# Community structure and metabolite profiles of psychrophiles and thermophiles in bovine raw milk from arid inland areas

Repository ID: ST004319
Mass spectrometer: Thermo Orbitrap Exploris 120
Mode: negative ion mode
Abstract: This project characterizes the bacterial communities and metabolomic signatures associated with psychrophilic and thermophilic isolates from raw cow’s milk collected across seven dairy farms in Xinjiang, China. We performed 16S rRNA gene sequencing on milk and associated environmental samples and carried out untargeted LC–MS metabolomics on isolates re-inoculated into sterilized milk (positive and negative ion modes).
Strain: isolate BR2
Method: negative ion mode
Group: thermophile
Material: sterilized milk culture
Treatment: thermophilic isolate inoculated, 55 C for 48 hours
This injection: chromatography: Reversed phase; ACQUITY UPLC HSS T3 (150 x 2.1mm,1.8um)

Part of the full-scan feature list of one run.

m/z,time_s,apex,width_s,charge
349.0241,69,1.7e4,2,-
256.0947,69,1.7e4,3,-
175.0980,69,1.6e4,2,-
400.1078,69,1.6e4,2,-
350.0473,69,1.5e4,2,-
325.0941,69,1.5e4,2,-
157.0511,69,1.3e4,3,-
321.1565,69,1.3e4,3,-
165.0199,69,8.5e4,32,1
300.1825,69,4.4e4,3,-
180.0164,69,1.4e4,1,-
132.9006,69,1.3e4,9,-
136.8921,69,5.4e4,31,-
450.0840,69,2.8e4,1,-
138.0565,69,1.7e4,6,-
192.0671,69,1.5e4,4,-
117.9291,70,1.8e5,3,-
182.0465,70,1.6e5,3,1
304.0796,70,1.4e5,3,1
206.0135,70,1.5e5,2,1
359.0197,70,9.8e4,3,1
125.0360,70,6.3e4,4,-
341.0091,70,5.8e4,3,1
118.9273,70,5.2e4,70,-
448.1046,70,2.6e4,2,-
173.9580,70,1.8e4,16,-
484.8831,70,1.4e4,5,-
159.9715,70,1.4e4,3,-
116.9347,70,1.3e4,1,-
361.1150,71,3.1e4,3,-
116.9234,71,1.3e4,8,-
362.9419,71,5.6e4,17,-
242.0080,71,2.0e4,2,-
194.9170,72,3.6e4,4,-
214.9888,72,3.1e4,3,-
530.8772,72,2.3e4,9,-
117.9291,72,1.8e5,2,1
302.0792,72,6.8e4,3,-
199.0076,72,4.3e4,2,-
232.9254,72,1.7e4,9,-
